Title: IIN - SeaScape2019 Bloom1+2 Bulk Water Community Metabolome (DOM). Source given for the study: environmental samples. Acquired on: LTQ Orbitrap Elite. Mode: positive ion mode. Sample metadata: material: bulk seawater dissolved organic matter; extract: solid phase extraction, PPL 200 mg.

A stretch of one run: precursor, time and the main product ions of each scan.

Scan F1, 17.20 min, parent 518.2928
m/z 340.138 (I=6), m/z 323.112 (I=49), m/z 281.101 (I=22), m/z 279.086 (I=100), m/z 265.070 (I=11), m/z 255.086 (I=4), m/z 253.070 (I=8), m/z 237.075 (I=5), m/z 193.049 (I=26), m/z 73.028 (I=5)

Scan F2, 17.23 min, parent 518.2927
m/z 340.139 (I=6), m/z 323.111 (I=52), m/z 281.101 (I=20), m/z 279.085 (I=100), m/z 265.070 (I=9), m/z 255.085 (I=4), m/z 253.070 (I=8), m/z 237.075 (I=6), m/z 193.049 (I=26), m/z 73.028 (I=4)

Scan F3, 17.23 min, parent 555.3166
m/z 555.323 (I=11), m/z 443.194 (I=12), m/z 356.174 (I=7), m/z 351.167 (I=5), m/z 338.163 (I=4), m/z 333.157 (I=100), m/z 331.069 (I=5), m/z 315.147 (I=32), m/z 221.033 (I=39), m/z 203.022 (I=22)

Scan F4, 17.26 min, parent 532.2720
m/z 354.117 (I=4), m/z 338.158 (I=2), m/z 321.132 (I=5), m/z 295.080 (I=100), m/z 279.122 (I=25), m/z 269.065 (I=13), m/z 253.070 (I=10), m/z 193.049 (I=13), m/z 149.023 (I=5), m/z 87.044 (I=3)

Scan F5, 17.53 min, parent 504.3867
m/z 504.391 (I=100), m/z 413.288 (I=1), m/z 350.269 (I=1), m/z 341.268 (I=1), m/z 313.274 (I=2), m/z 168.077 (I=1)

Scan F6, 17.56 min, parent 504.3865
m/z 504.390 (I=100), m/z 413.289 (I=1), m/z 350.268 (I=1), m/z 341.269 (I=1), m/z 313.274 (I=1)

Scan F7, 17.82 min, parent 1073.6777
m/z 1073.681 (I=51), m/z 960.589 (I=5), m/z 954.781 (I=4), m/z 943.580 (I=28), m/z 859.557 (I=100), m/z 746.474 (I=14), m/z 691.468 (I=7), m/z 489.411 (I=4), m/z 139.054 (I=4), m/z 113.084 (I=4)

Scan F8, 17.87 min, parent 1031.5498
m/z 1031.552 (I=100), m/z 1014.541 (I=17), m/z 1013.541 (I=49), m/z 996.520 (I=5), m/z 995.527 (I=10), m/z 798.744 (I=4), m/z 789.431 (I=11), m/z 648.718 (I=4), m/z 479.738 (I=6), m/z 266.930 (I=4)

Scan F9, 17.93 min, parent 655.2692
m/z 655.265 (I=100), m/z 540.193 (I=13), m/z 539.188 (I=73), m/z 403.176 (I=8), m/z 403.131 (I=10), m/z 351.178 (I=8), m/z 305.094 (I=9), m/z 305.057 (I=22), m/z 157.044 (I=6), m/z 149.018 (I=9)

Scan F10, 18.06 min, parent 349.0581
m/z 349.060 (I=100), m/z 303.233 (I=12), m/z 242.090 (I=7), m/z 154.202 (I=8), m/z 133.101 (I=8), m/z 115.075 (I=10), m/z 114.914 (I=11), m/z 109.101 (I=13), m/z 107.085 (I=8), m/z 81.070 (I=8)

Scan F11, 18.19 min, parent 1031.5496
m/z 1031.551 (I=100), m/z 1013.540 (I=61), m/z 995.526 (I=10), m/z 975.889 (I=4), m/z 960.561 (I=7), m/z 848.294 (I=5), m/z 789.431 (I=12), m/z 352.147 (I=7), m/z 245.265 (I=4), m/z 208.970 (I=4)

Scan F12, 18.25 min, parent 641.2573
m/z 641.257 (I=24), m/z 597.268 (I=6), m/z 582.243 (I=8), m/z 581.237 (I=12), m/z 555.253 (I=35), m/z 554.250 (I=100), m/z 520.244 (I=15), m/z 519.237 (I=6), m/z 510.207 (I=8), m/z 509.214 (I=31)

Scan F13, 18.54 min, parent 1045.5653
m/z 1045.571 (I=13), m/z 1013.541 (I=100), m/z 995.529 (I=12), m/z 891.275 (I=3), m/z 877.066 (I=3), m/z 771.420 (I=8), m/z 431.123 (I=3), m/z 310.754 (I=3), m/z 265.208 (I=3), m/z 59.062 (I=3)

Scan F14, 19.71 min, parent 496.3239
m/z 361.272 (I=49), m/z 343.261 (I=83), m/z 299.184 (I=93), m/z 283.242 (I=47), m/z 168.065 (I=34), m/z 161.132 (I=51), m/z 159.065 (I=100), m/z 153.127 (I=53), m/z 135.116 (I=44), m/z 118.050 (I=39)

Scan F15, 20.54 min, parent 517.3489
m/z 319.189 (I=46), m/z 265.142 (I=78), m/z 173.132 (I=38), m/z 159.117 (I=38), m/z 151.111 (I=44), m/z 135.117 (I=49), m/z 133.101 (I=36), m/z 123.116 (I=52), m/z 121.101 (I=43), m/z 109.101 (I=100)

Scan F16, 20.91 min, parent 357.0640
m/z 357.067 (I=100), m/z 305.017 (I=38), m/z 303.019 (I=10), m/z 288.985 (I=21), m/z 287.007 (I=55), m/z 285.009 (I=14), m/z 270.975 (I=28), m/z 114.073 (I=13), m/z 93.054 (I=17), m/z 91.057 (I=98)

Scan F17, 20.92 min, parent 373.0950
m/z 357.066 (I=53), m/z 305.017 (I=44), m/z 301.057 (I=14), m/z 288.985 (I=18), m/z 287.006 (I=55), m/z 285.009 (I=15), m/z 270.975 (I=31), m/z 114.073 (I=12), m/z 93.054 (I=19), m/z 91.057 (I=100)

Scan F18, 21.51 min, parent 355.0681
m/z 355.068 (I=67), m/z 304.998 (I=5), m/z 303.019 (I=44), m/z 286.988 (I=25), m/z 285.008 (I=60), m/z 268.977 (I=30), m/z 114.073 (I=13), m/z 109.067 (I=5), m/z 91.057 (I=100), m/z 73.046 (I=6)

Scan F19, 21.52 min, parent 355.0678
m/z 355.069 (I=70), m/z 304.999 (I=6), m/z 303.019 (I=46), m/z 286.988 (I=26), m/z 285.009 (I=64), m/z 268.977 (I=30), m/z 114.073 (I=16), m/z 109.067 (I=5), m/z 91.057 (I=100), m/z 73.046 (I=5)

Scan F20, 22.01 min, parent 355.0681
m/z 355.069 (I=76), m/z 304.998 (I=6), m/z 303.019 (I=46), m/z 286.988 (I=28), m/z 285.009 (I=73), m/z 268.977 (I=36), m/z 114.073 (I=21), m/z 109.067 (I=4), m/z 91.057 (I=100), m/z 73.046 (I=7)

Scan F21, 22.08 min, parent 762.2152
m/z 361.025 (I=79), m/z 360.027 (I=31), m/z 359.027 (I=36), m/z 301.058 (I=100), m/z 300.061 (I=63), m/z 299.061 (I=85), m/z 241.091 (I=33), m/z 239.094 (I=35), m/z 167.055 (I=71), m/z 91.057 (I=37)

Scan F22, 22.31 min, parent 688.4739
m/z 554.382 (I=3), m/z 368.166 (I=5), m/z 362.340 (I=22), m/z 345.314 (I=4), m/z 309.132 (I=100), m/z 292.115 (I=6), m/z 251.091 (I=18), m/z 233.080 (I=6), m/z 193.049 (I=35), m/z 149.023 (I=4)

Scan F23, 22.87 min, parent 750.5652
m/z 727.786 (I=9), m/z 719.512 (I=74), m/z 705.501 (I=16), m/z 593.372 (I=70), m/z 579.356 (I=83), m/z 467.233 (I=32), m/z 453.217 (I=100), m/z 327.078 (I=40), m/z 190.986 (I=6), m/z 180.805 (I=8)

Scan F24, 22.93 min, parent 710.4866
m/z 679.449 (I=6), m/z 623.382 (I=33), m/z 605.371 (I=8), m/z 567.322 (I=100), m/z 551.328 (I=14), m/z 549.308 (I=11), m/z 529.266 (I=10), m/z 511.259 (I=94), m/z 495.263 (I=31), m/z 439.201 (I=13)

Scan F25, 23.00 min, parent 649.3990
m/z 593.338 (I=25), m/z 537.275 (I=100), m/z 495.264 (I=15), m/z 481.213 (I=58), m/z 425.150 (I=26), m/z 419.231 (I=7), m/z 387.171 (I=62), m/z 363.171 (I=33), m/z 331.109 (I=9), m/z 307.108 (I=7)

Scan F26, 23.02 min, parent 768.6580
m/z 768.659 (I=87), m/z 516.383 (I=3), m/z 478.698 (I=3), m/z 376.320 (I=100), m/z 358.313 (I=3), m/z 348.325 (I=3), m/z 126.055 (I=15), m/z 111.118 (I=3), m/z 97.101 (I=4), m/z 83.086 (I=3)

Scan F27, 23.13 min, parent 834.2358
m/z 359.027 (I=39), m/z 357.067 (I=61), m/z 356.069 (I=40), m/z 355.069 (I=79), m/z 301.059 (I=45), m/z 300.062 (I=37), m/z 299.061 (I=100), m/z 239.094 (I=83), m/z 167.055 (I=60), m/z 91.057 (I=31)

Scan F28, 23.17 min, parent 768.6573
m/z 768.658 (I=66), m/z 419.356 (I=2), m/z 377.320 (I=3), m/z 376.319 (I=100), m/z 358.308 (I=2), m/z 348.324 (I=2), m/z 126.054 (I=19), m/z 111.116 (I=2), m/z 97.101 (I=3), m/z 83.085 (I=2)

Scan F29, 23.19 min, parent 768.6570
m/z 768.658 (I=73), m/z 377.324 (I=3), m/z 376.320 (I=100), m/z 358.311 (I=3), m/z 348.327 (I=2), m/z 215.237 (I=2), m/z 126.054 (I=18), m/z 111.116 (I=4), m/z 97.101 (I=3), m/z 69.070 (I=2)

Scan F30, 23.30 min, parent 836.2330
m/z 361.025 (I=52), m/z 357.067 (I=100), m/z 356.069 (I=50), m/z 355.069 (I=53), m/z 301.058 (I=88), m/z 300.062 (I=56), m/z 299.061 (I=88), m/z 241.091 (I=50), m/z 239.094 (I=87), m/z 167.055 (I=74)
